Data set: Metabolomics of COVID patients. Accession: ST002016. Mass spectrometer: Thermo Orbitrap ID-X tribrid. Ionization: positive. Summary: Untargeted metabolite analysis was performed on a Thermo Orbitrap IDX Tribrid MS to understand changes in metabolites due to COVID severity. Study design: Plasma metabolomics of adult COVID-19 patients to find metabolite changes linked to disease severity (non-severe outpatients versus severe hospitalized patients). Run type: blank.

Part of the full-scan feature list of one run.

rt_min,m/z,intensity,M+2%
12.33,84.9599,2.7e7,-
12.33,101.0085,1.0e7,-
12.34,84.9599,2.8e7,-
12.36,84.9599,2.9e7,-
12.36,101.0085,1.1e7,-
12.37,84.9599,3.0e7,-
12.38,133.0347,7.2e6,-
12.38,134.9588,5.8e6,-
12.41,84.9601,3.0e7,-
12.41,116.9862,1.9e7,-
12.41,101.0087,1.1e7,-
12.41,87.0808,6.1e6,-
12.43,133.0347,6.9e6,-
12.44,84.9600,3.0e7,-
12.45,84.9599,3.2e7,-
12.49,116.9860,2.3e7,-
12.50,101.0086,1.1e7,-
12.52,84.9599,3.3e7,-
12.53,134.9588,6.7e6,-
12.54,84.9599,3.5e7,-
12.56,101.0085,1.2e7,-
12.58,84.9600,3.6e7,-
12.61,84.9599,3.6e7,-
12.62,101.0085,1.1e7,-
12.65,116.9861,2.4e7,-
12.67,84.9599,3.9e7,-
12.67,134.9588,6.3e6,-
12.75,101.0086,1.1e7,-
12.76,84.9599,3.9e7,-
12.79,116.9862,2.6e7,-
12.79,101.0086,1.2e7,-
12.83,84.9599,4.0e7,-
12.83,116.9860,2.7e7,-
12.83,87.0806,6.1e6,-
12.88,116.9861,2.6e7,-
12.90,84.9600,4.0e7,-
12.91,84.9599,3.9e7,-
12.93,116.9860,2.8e7,-
12.94,84.9599,4.2e7,-
12.94,133.0347,7.9e6,-
12.97,101.0085,1.2e7,-
12.98,84.9600,4.0e7,-
13.00,84.9599,4.0e7,-
13.01,101.0086,1.1e7,-
13.03,101.0086,1.1e7,-
13.04,84.9599,4.0e7,-
13.06,116.9860,2.8e7,-
13.07,101.0085,1.1e7,-
13.08,84.9599,4.1e7,-
13.10,116.9860,2.7e7,-
13.12,84.9599,3.9e7,-
13.13,101.0085,1.2e7,-
13.14,133.0347,7.6e6,-
13.14,84.9600,3.9e7,-
13.14,87.0808,5.6e6,-
13.15,84.9599,3.7e7,-
13.15,101.0086,1.2e7,-
13.16,84.9600,4.0e7,-
13.16,116.9862,2.7e7,-
13.16,134.9589,6.6e6,-
13.17,84.9599,4.0e7,-
13.18,84.9599,3.8e7,-
13.20,116.9860,2.7e7,-
13.24,116.9860,2.5e7,-
13.24,101.0085,1.1e7,-
13.26,84.9599,3.9e7,-
13.27,101.0085,1.3e7,-
13.30,84.9599,3.9e7,-
13.31,101.0085,1.2e7,-
13.33,116.9860,2.7e7,-
13.36,87.0806,5.4e6,-
13.36,116.9861,2.7e7,-
13.38,84.9599,4.0e7,-
13.38,101.0085,1.2e7,-
13.41,101.0085,1.2e7,-
13.48,84.9599,4.0e7,-
13.49,101.0085,1.3e7,-
13.49,116.9861,2.8e7,-
13.49,133.0347,8.3e6,-
13.50,84.9599,4.0e7,-
13.51,101.0086,1.2e7,-
13.52,116.9861,2.8e7,-
13.53,84.9600,3.9e7,-
13.53,116.9862,2.5e7,-
13.53,101.0087,1.2e7,-
13.53,133.0349,7.2e6,-
13.53,87.0807,5.8e6,-
13.53,134.9590,5.5e6,-
13.54,101.0086,1.2e7,-
13.57,116.9860,2.6e7,-
13.58,84.9599,4.0e7,-
13.61,84.9599,3.8e7,-
13.63,84.9599,4.1e7,-
13.63,116.9860,2.9e7,-
13.63,101.0085,1.3e7,-
13.63,133.0347,9.2e6,-
13.66,116.9861,2.7e7,-
13.67,84.9599,3.9e7,-
13.68,101.0086,1.3e7,-
13.70,84.9600,4.0e7,-
13.71,116.9861,2.5e7,-
13.72,84.9599,4.0e7,-
13.75,84.9599,4.1e7,-
13.75,101.0085,1.2e7,-
13.79,84.9600,4.0e7,-
13.81,84.9599,4.1e7,-
13.89,84.9599,4.1e7,-
13.89,116.9860,2.7e7,-
13.90,84.9599,3.9e7,-
13.91,84.9599,3.7e7,-
13.91,84.9600,3.9e7,-
13.91,116.9862,2.6e7,-
13.91,101.0087,1.3e7,-
13.93,101.0085,1.3e7,-
13.93,84.9599,4.0e7,-
13.97,84.9600,4.0e7,-
13.97,116.9861,2.7e7,-
13.99,116.9860,2.9e7,-
14.01,84.9599,4.1e7,-
14.01,101.0086,1.3e7,-
14.01,133.0347,8.8e6,-
14.02,84.9601,4.1e7,-
14.02,116.9862,2.7e7,-
14.02,134.9590,6.3e6,-
14.02,87.0808,6.0e6,-
14.04,84.9599,4.2e7,-
14.04,116.9861,2.8e7,-
14.05,84.9600,4.1e7,-
14.05,116.9862,2.5e7,-
14.05,101.0087,1.3e7,1
14.05,87.0808,5.4e6,-
14.06,101.0085,1.3e7,1
14.07,84.9599,4.2e7,-
14.08,116.9861,2.5e7,-
14.11,116.9860,2.8e7,-
14.11,101.0085,1.3e7,-
14.11,133.0347,8.2e6,-
14.12,84.9599,4.5e7,-
14.12,84.9600,4.2e7,-
14.12,116.9862,2.8e7,-
14.12,101.0087,1.3e7,-
14.12,133.0349,8.2e6,-
14.12,134.9590,5.9e6,-
14.14,101.0086,1.2e7,-
14.15,84.9599,4.3e7,-
14.15,116.9861,2.7e7,-
14.17,84.9600,4.3e7,-
14.18,84.9599,5.0e7,-
14.18,116.9861,3.3e7,-
14.18,101.0086,1.2e7,-
14.19,84.9600,5.2e7,-
14.19,116.9862,3.3e7,-
14.19,101.0087,1.1e7,-
14.19,134.9589,6.0e6,-
14.19,87.0807,5.3e6,-
14.20,70.9807,4.4e6,-
14.22,84.9600,6.0e7,-
14.22,116.9862,4.0e7,-
14.22,101.0086,1.1e7,-
14.24,134.9589,6.2e6,-
14.24,70.9807,5.0e6,-
14.26,84.9599,9.0e7,-
14.26,116.9861,6.1e7,-
14.26,101.0086,1.0e7,-
14.27,84.9600,9.8e7,-
14.28,120.9794,4.8e6,-
14.28,70.9807,7.6e6,-
14.30,84.9599,1.1e8,-
14.30,101.0087,7.8e6,-
14.31,84.9600,1.1e8,-
14.33,84.9599,1.2e8,-
14.34,132.9584,8.1e6,-
14.34,214.9178,7.0e6,-
14.36,70.9807,8.6e6,-
14.36,118.9791,6.8e6,-
14.37,84.9600,1.2e8,-
14.37,116.9861,8.1e7,-
14.37,144.9809,3.6e6,-
14.38,149.0122,6.5e6,-
14.38,166.9850,5.1e6,-
14.41,70.9807,8.7e6,-
14.42,84.9599,1.4e8,-
14.42,116.9861,8.7e7,-
14.42,132.9584,1.5e7,-
14.42,144.9809,3.6e6,-
14.44,134.9588,1.4e7,-
14.44,136.9542,5.3e6,-
14.44,106.9639,3.8e6,-
14.44,116.9860,8.7e7,-
14.44,70.9807,9.8e6,-
14.44,118.9791,9.3e6,-
14.44,120.9794,7.1e6,29
14.45,84.9599,1.2e8,-
14.46,84.9600,1.3e8,-
14.46,70.9807,8.8e6,-
14.46,84.9600,1.2e8,-
14.46,116.9861,8.1e7,-
14.46,182.9027,1.4e7,-
14.46,132.9586,1.3e7,-
14.47,166.9850,5.4e6,-
